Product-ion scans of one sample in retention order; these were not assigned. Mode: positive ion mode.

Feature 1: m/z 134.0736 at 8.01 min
[77.041, 23] [79.056, 88] [89.043, 19] [92.041, 14] [100.950, 33] [105.047, 40] [106.062, 5] [123.967, 100] [125.969, 16] [134.074, 93]

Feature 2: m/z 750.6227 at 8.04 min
[79.057, 8] [81.073, 28] [82.074, 6] [86.099, 12] [87.059, 11] [91.053, 6] [93.074, 14] [95.088, 23] [107.088, 9] [135.121, 7] [149.134, 7] [150.057, 100] [151.063, 10] [184.076, 28] [190.085, 6] [236.240, 23] [250.257, 10] [389.304, 6]

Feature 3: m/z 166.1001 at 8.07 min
[83.064, 19] [107.064, 7] [124.090, 100] [125.093, 5] [166.099, 13]

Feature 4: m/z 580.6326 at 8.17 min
[81.074, 15] [83.088, 11] [240.268, 43] [241.277, 11] [254.287, 62] [255.293, 44] [259.281, 12] [268.302, 100] [269.305, 14] [282.318, 72] [283.320, 12] [296.342, 18] [312.330, 26] [492.554, 84] [493.567, 11] [510.561, 12] [563.597, 13] [580.625, 29]

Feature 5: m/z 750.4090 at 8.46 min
[147.120, 12] [191.146, 9] [219.097, 9] [236.240, 7] [271.075, 9] [317.039, 6] [331.145, 18] [333.068, 7] [387.210, 7] [471.150, 9] [487.182, 9] [693.347, 25] [694.356, 12] [695.346, 11] [709.383, 100] [710.384, 45] [711.379, 41] [712.378, 14]

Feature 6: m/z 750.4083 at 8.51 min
[147.119, 14] [219.095, 8] [271.078, 6] [331.147, 16] [333.068, 8] [387.212, 6] [471.151, 9] [487.182, 7] [489.178, 5] [505.193, 4] [653.317, 6] [693.351, 26] [694.355, 11] [695.352, 10] [709.381, 100] [710.385, 41] [711.380, 41] [712.383, 14]

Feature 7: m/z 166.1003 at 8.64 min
[83.064, 18] [84.047, 7] [124.090, 100] [125.072, 5] [125.093, 14] [166.100, 8]

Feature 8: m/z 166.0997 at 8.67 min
[83.063, 25] [84.050, 5] [124.089, 100] [125.089, 5] [148.088, 4] [166.099, 11]

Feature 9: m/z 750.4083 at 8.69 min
[147.118, 26] [175.112, 8] [184.073, 10] [219.096, 18] [269.094, 7] [317.038, 12] [331.147, 13] [333.074, 10] [335.070, 10] [387.211, 14] [471.146, 9] [487.179, 7] [693.352, 25] [695.354, 11] [709.382, 100] [710.381, 40] [711.379, 33] [712.382, 15]

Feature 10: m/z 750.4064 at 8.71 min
[147.118, 6] [184.075, 9] [219.095, 10] [269.098, 7] [317.036, 6] [331.149, 15] [333.068, 5] [335.067, 5] [387.211, 6] [471.149, 8] [487.189, 5] [693.348, 30] [694.351, 13] [695.351, 11] [709.380, 100] [710.384, 35] [711.380, 39] [712.383, 12]

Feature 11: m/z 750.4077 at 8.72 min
[147.118, 19] [219.095, 10] [269.100, 9] [271.080, 13] [317.039, 12] [331.148, 20] [371.172, 8] [387.205, 8] [471.149, 10] [472.153, 9] [489.177, 9] [693.349, 38] [694.351, 15] [695.356, 10] [709.383, 100] [710.383, 40] [711.377, 46] [712.385, 21]

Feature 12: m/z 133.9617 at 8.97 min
[77.040, 20] [79.046, 18] [79.059, 24] [83.898, 9] [95.053, 13] [105.049, 42] [107.061, 16] [123.968, 100] [133.961, 14]

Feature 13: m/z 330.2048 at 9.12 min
[83.063, 75] [84.048, 11] [102.097, 15] [106.089, 13] [107.062, 32] [123.083, 13] [124.090, 45] [125.088, 32] [131.062, 18] [148.088, 100] [165.114, 59] [166.101, 14] [190.097, 23] [207.125, 26] [230.143, 37] [232.130, 11] [254.141, 12] [262.155, 13]

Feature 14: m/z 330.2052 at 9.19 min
[81.039, 4] [83.064, 45] [107.062, 15] [117.070, 5] [123.082, 4] [124.090, 100] [125.087, 4] [148.089, 79] [149.077, 13] [165.117, 58] [166.098, 8] [166.118, 7] [172.091, 8] [189.114, 6] [207.125, 15] [208.126, 6] [230.145, 16] [328.292, 7]

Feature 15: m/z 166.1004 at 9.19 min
[83.064, 18] [84.047, 11] [84.070, 5] [105.046, 4] [124.089, 100] [148.090, 6]

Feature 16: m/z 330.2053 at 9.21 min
[83.063, 44] [107.064, 13] [124.090, 100] [125.092, 9] [148.090, 60] [165.117, 55] [166.099, 9] [166.118, 5] [191.099, 5] [207.128, 18] [208.131, 5] [230.142, 23]

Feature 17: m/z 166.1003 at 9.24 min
[83.062, 14] [84.047, 5] [84.067, 5] [107.063, 28] [121.075, 6] [124.089, 100] [148.094, 5] [150.040, 7] [166.101, 21]

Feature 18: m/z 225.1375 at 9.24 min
[84.047, 16] [85.949, 13] [103.960, 12] [109.052, 7] [114.951, 18] [117.981, 9] [121.969, 11] [124.089, 20] [125.073, 38] [126.977, 9] [132.961, 100] [133.959, 9] [142.958, 15] [144.981, 10] [149.962, 15] [155.978, 30] [159.952, 10] [177.957, 25]

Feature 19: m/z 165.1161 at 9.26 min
[83.064, 16] [84.047, 12] [90.033, 13] [107.063, 35] [124.090, 100] [125.072, 9] [148.089, 36]

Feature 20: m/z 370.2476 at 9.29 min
[83.064, 13] [124.089, 100] [125.070, 6] [125.092, 14] [148.089, 21] [149.014, 4] [149.090, 5] [165.113, 4] [180.919, 6] [201.912, 5] [222.961, 5] [244.838, 9] [247.168, 7] [269.859, 4] [275.203, 4]

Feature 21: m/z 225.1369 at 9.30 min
[84.048, 10] [90.950, 12] [97.972, 27] [102.955, 23] [103.958, 13] [108.960, 13] [113.968, 31] [114.951, 20] [116.974, 100] [117.980, 50] [118.945, 12] [125.072, 25] [126.969, 11] [127.976, 14] [131.978, 26] [132.960, 96] [133.965, 11] [148.961, 16]

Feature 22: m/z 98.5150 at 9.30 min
[74.939, 11] [79.887, 14] [86.011, 15] [87.007, 100] [88.010, 17] [88.956, 39] [90.950, 23] [93.012, 13] [96.013, 43]

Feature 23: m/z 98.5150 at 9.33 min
[75.001, 12] [84.006, 11] [87.007, 71] [90.950, 49] [93.011, 11] [96.012, 100] [97.014, 29]

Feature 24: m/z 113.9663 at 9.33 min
[89.955, 6] [90.950, 100] [100.946, 12] [108.013, 5] [108.961, 35]

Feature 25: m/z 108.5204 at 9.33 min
[84.007, 13] [86.009, 15] [87.006, 100] [90.951, 12] [95.014, 12] [96.013, 85] [99.948, 10] [105.019, 14] [106.019, 14]

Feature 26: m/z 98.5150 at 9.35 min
[78.003, 9] [84.005, 24] [87.007, 62] [87.075, 4] [90.950, 28] [92.951, 5] [96.012, 100] [97.014, 12]

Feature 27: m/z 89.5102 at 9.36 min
[75.002, 4] [84.006, 18] [85.005, 4] [87.008, 100]

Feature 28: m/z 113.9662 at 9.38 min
[90.950, 100] [91.003, 5] [100.946, 19] [108.961, 38] [113.967, 6]

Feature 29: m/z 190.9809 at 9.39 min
[82.940, 11] [98.951, 11] [105.966, 100] [107.962, 12] [113.955, 14] [121.971, 51] [123.965, 26] [128.938, 13] [144.980, 10] [148.986, 20] [149.952, 17] [149.987, 14] [151.958, 12] [159.971, 13] [163.109, 14] [167.965, 19] [168.968, 13] [175.100, 14]

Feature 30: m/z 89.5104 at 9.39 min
[84.003, 8] [86.012, 23] [87.006, 100] [87.083, 5]

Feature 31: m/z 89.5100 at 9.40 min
[75.002, 6] [84.007, 18] [84.913, 5] [86.953, 6] [87.006, 100]

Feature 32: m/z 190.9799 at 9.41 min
[82.951, 9] [83.060, 10] [84.081, 9] [91.951, 11] [97.936, 10] [98.953, 11] [105.964, 71] [113.967, 10] [116.960, 14] [118.033, 12] [121.969, 100] [122.964, 11] [123.967, 12] [138.934, 12] [140.958, 9] [141.005, 10] [144.953, 12] [144.979, 14]

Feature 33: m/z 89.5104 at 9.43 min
[75.500, 18] [83.507, 14] [84.504, 62] [87.007, 100]

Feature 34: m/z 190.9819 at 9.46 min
[103.959, 7] [105.948, 7] [105.968, 24] [113.966, 9] [116.952, 9] [116.979, 8] [121.969, 100] [123.966, 35] [132.963, 5] [140.954, 8] [142.829, 6] [142.974, 8] [146.933, 5] [147.970, 9] [148.975, 7] [150.939, 6] [159.974, 8] [167.969, 7]

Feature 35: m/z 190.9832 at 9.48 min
[90.952, 5] [105.964, 13] [108.050, 5] [121.969, 100] [122.966, 10] [123.969, 32] [128.940, 5] [131.965, 16] [133.067, 9] [135.047, 8] [143.927, 6] [144.986, 6] [146.960, 5] [148.957, 6] [149.967, 5] [155.979, 5] [160.966, 5] [167.965, 9]

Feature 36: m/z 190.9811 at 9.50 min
[80.051, 7] [80.945, 8] [105.961, 7] [107.922, 8] [107.963, 7] [114.972, 7] [121.970, 100] [123.966, 85] [131.963, 29] [132.923, 8] [132.960, 6] [144.983, 19] [148.082, 8] [149.032, 8] [149.988, 10] [150.952, 8] [156.984, 8] [167.950, 7]

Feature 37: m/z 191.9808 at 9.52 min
[84.950, 10] [105.968, 20] [107.046, 13] [108.916, 12] [108.964, 18] [114.972, 10] [116.972, 13] [121.971, 28] [122.975, 12] [123.968, 100] [124.971, 11] [126.934, 24] [128.954, 12] [132.963, 12] [154.966, 9] [159.967, 10] [170.924, 14] [172.030, 12]

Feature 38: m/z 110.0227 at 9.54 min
[78.002, 7] [87.007, 73] [90.950, 11] [96.012, 100] [99.950, 9] [105.017, 15]

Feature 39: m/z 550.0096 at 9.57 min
[74.937, 13] [90.949, 37] [108.961, 24] [115.961, 40] [117.964, 13] [133.974, 100] [151.983, 33] [202.961, 12] [230.930, 12] [243.941, 10] [247.935, 29] [256.957, 10] [264.936, 17] [319.940, 17] [339.943, 12] [526.991, 27] [527.495, 15] [545.964, 14]

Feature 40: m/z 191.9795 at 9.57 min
[90.907, 10] [100.952, 11] [102.953, 26] [105.965, 56] [107.048, 11] [107.932, 11] [108.959, 20] [111.072, 10] [114.947, 13] [117.943, 11] [118.932, 10] [122.962, 18] [123.966, 100] [133.068, 10] [142.979, 18] [151.991, 10] [164.881, 11] [175.102, 11]

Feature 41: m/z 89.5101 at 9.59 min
[81.940, 63] [86.008, 32] [87.009, 100]

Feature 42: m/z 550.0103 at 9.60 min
[74.937, 27] [83.087, 21] [90.951, 65] [92.946, 33] [108.960, 38] [115.960, 100] [129.105, 21] [133.975, 87] [134.973, 24] [135.972, 29] [151.985, 72] [229.926, 33] [247.932, 55] [295.937, 22] [341.941, 22] [526.998, 25] [543.964, 28] [545.945, 22]

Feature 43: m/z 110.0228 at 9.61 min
[87.008, 94] [90.950, 13] [96.012, 100] [99.950, 8] [105.016, 16]

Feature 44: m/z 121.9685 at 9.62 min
[80.932, 8] [88.955, 13] [89.005, 12] [90.950, 100] [97.032, 14] [97.955, 8] [99.950, 16] [100.949, 17] [103.951, 8] [105.016, 12] [105.073, 12] [108.955, 9] [109.951, 8] [116.943, 6] [117.960, 38] [121.970, 24]

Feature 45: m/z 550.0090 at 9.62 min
[74.937, 13] [84.083, 13] [90.952, 44] [110.073, 11] [115.961, 53] [133.972, 100] [151.983, 30] [153.008, 15] [185.953, 13] [216.958, 11] [234.966, 19] [246.924, 25] [247.935, 51] [248.915, 12] [308.970, 11] [321.932, 12] [527.006, 12] [527.501, 14]

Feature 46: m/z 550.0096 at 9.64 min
[74.936, 39] [90.950, 49] [95.013, 24] [108.960, 21] [113.967, 24] [115.961, 49] [131.977, 28] [133.973, 100] [151.983, 70] [184.954, 21] [244.934, 20] [245.936, 24] [246.923, 28] [247.933, 69] [250.911, 24] [265.941, 29] [268.924, 22] [526.989, 19]

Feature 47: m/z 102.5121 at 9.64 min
[84.029, 25] [84.961, 21] [88.025, 49] [97.030, 100]

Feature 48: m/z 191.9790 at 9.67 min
[81.940, 7] [83.090, 7] [88.968, 9] [93.049, 7] [96.083, 9] [100.949, 8] [105.965, 31] [109.961, 9] [122.971, 7] [123.965, 100] [132.928, 13] [135.048, 12] [141.980, 13] [144.952, 9] [145.102, 10] [149.962, 8] [163.123, 11] [168.947, 25]

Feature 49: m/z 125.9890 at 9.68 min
[76.934, 6] [84.963, 100] [85.966, 4] [90.952, 5] [101.950, 6] [102.949, 5] [102.973, 39] [115.942, 6] [116.003, 7] [116.965, 7] [120.985, 11]

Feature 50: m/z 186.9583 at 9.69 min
[74.955, 13] [84.962, 38] [90.950, 95] [108.961, 29] [109.078, 17] [113.989, 13] [117.039, 14] [118.945, 100] [118.971, 25] [121.969, 13] [122.027, 15] [122.943, 14] [124.092, 13] [125.966, 12] [128.942, 15] [135.946, 32] [136.955, 37] [153.959, 20]

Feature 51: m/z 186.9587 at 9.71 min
[78.947, 13] [82.075, 12] [84.963, 38] [90.951, 100] [97.975, 17] [107.952, 16] [108.961, 23] [113.967, 33] [118.948, 59] [118.969, 48] [124.087, 24] [124.967, 17] [128.944, 14] [136.957, 58] [136.978, 14] [141.980, 20] [181.951, 13] [182.907, 13]

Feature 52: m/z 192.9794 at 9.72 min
[93.069, 11] [105.071, 10] [107.051, 14] [115.974, 12] [117.036, 10] [119.965, 11] [123.966, 100] [125.941, 11] [132.972, 11] [135.046, 30] [136.962, 10] [141.937, 9] [141.973, 12] [152.993, 11] [157.012, 10] [164.989, 12] [168.949, 10] [190.967, 12]

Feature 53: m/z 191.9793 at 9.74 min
[84.048, 9] [86.995, 11] [90.906, 12] [90.950, 22] [105.967, 29] [108.963, 11] [113.971, 7] [116.971, 16] [121.967, 14] [123.966, 100] [125.009, 9] [125.942, 10] [136.953, 9] [140.897, 9] [149.955, 10] [152.983, 8] [162.993, 18] [168.952, 12]

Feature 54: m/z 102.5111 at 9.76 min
[88.027, 38] [88.938, 26] [97.031, 100] [98.034, 39]

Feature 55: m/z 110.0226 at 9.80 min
[86.009, 8] [87.008, 91] [90.951, 12] [95.015, 6] [96.012, 100] [99.950, 14] [105.016, 15] [106.017, 6]

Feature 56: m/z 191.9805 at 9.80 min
[84.948, 16] [100.949, 14] [107.051, 20] [108.923, 19] [110.941, 11] [121.965, 12] [122.059, 13] [123.966, 100] [136.957, 10] [146.945, 13] [146.984, 11] [148.994, 12] [149.958, 12] [152.988, 12] [162.969, 14] [164.983, 12] [177.987, 12] [188.927, 17]

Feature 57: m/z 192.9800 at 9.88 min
[82.938, 17] [90.905, 20] [90.950, 20] [91.052, 12] [91.907, 16] [98.098, 12] [107.053, 55] [108.921, 14] [109.961, 17] [110.945, 12] [113.970, 11] [118.967, 13] [123.967, 100] [133.962, 23] [134.983, 17] [135.050, 12] [147.961, 20] [170.914, 11]

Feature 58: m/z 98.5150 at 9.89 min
[86.014, 10] [87.008, 100] [88.008, 6] [88.955, 6] [90.951, 72] [96.013, 70]

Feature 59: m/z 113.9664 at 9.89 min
[90.950, 100] [100.946, 12] [108.962, 30] [113.968, 5]

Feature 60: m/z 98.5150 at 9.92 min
[77.018, 14] [84.006, 19] [86.982, 12] [87.007, 55] [88.953, 7] [89.962, 5] [90.951, 45] [93.009, 8] [96.013, 100]

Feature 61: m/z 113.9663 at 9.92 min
[90.950, 100] [100.946, 20] [108.960, 39]

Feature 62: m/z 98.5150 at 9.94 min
[75.001, 10] [78.002, 8] [86.017, 8] [87.006, 100] [88.955, 7] [90.952, 48] [94.012, 12] [95.015, 41] [96.011, 98]

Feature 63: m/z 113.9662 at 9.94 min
[90.950, 100] [100.945, 24] [108.960, 54] [110.968, 7] [113.965, 5]

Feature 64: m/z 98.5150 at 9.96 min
[75.001, 11] [86.007, 9] [87.008, 100] [90.950, 44] [95.016, 15] [96.012, 100] [96.087, 11]

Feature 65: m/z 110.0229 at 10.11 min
[78.000, 5] [84.007, 10] [86.009, 12] [87.007, 80] [90.953, 8] [95.013, 15] [96.012, 100] [99.949, 12] [105.020, 13] [106.971, 5]

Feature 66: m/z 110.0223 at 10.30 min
[78.000, 7] [79.060, 6] [86.009, 11] [87.008, 100] [90.950, 12] [96.012, 70] [97.011, 21] [99.950, 8] [105.020, 14]

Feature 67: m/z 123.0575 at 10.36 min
[79.041, 14] [80.052, 63] [86.086, 5] [90.944, 7] [100.948, 8] [106.035, 12] [108.959, 13] [113.989, 4] [117.963, 15] [123.059, 100]

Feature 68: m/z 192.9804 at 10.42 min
[86.960, 12] [100.033, 19] [107.053, 9] [107.960, 8] [108.054, 9] [108.962, 12] [115.957, 10] [118.941, 9] [123.966, 100] [128.933, 8] [134.997, 8] [135.049, 43] [136.957, 22] [145.921, 7] [150.971, 17] [165.014, 13] [167.950, 11] [175.103, 14]

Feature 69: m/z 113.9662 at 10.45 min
[90.950, 100] [91.951, 6] [100.945, 12] [108.962, 50]

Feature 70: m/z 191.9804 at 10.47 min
[80.949, 6] [82.941, 6] [84.963, 21] [90.951, 24] [102.954, 6] [105.074, 7] [105.965, 20] [108.962, 18] [116.969, 38] [118.946, 22] [121.968, 17] [122.967, 16] [123.967, 100] [132.963, 7] [135.047, 6] [136.954, 17] [139.983, 6] [188.926, 8]

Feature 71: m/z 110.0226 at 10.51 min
[87.008, 72] [90.948, 26] [96.012, 100] [105.019, 15]

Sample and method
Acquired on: maXis
Run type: pooled QC
Dataset: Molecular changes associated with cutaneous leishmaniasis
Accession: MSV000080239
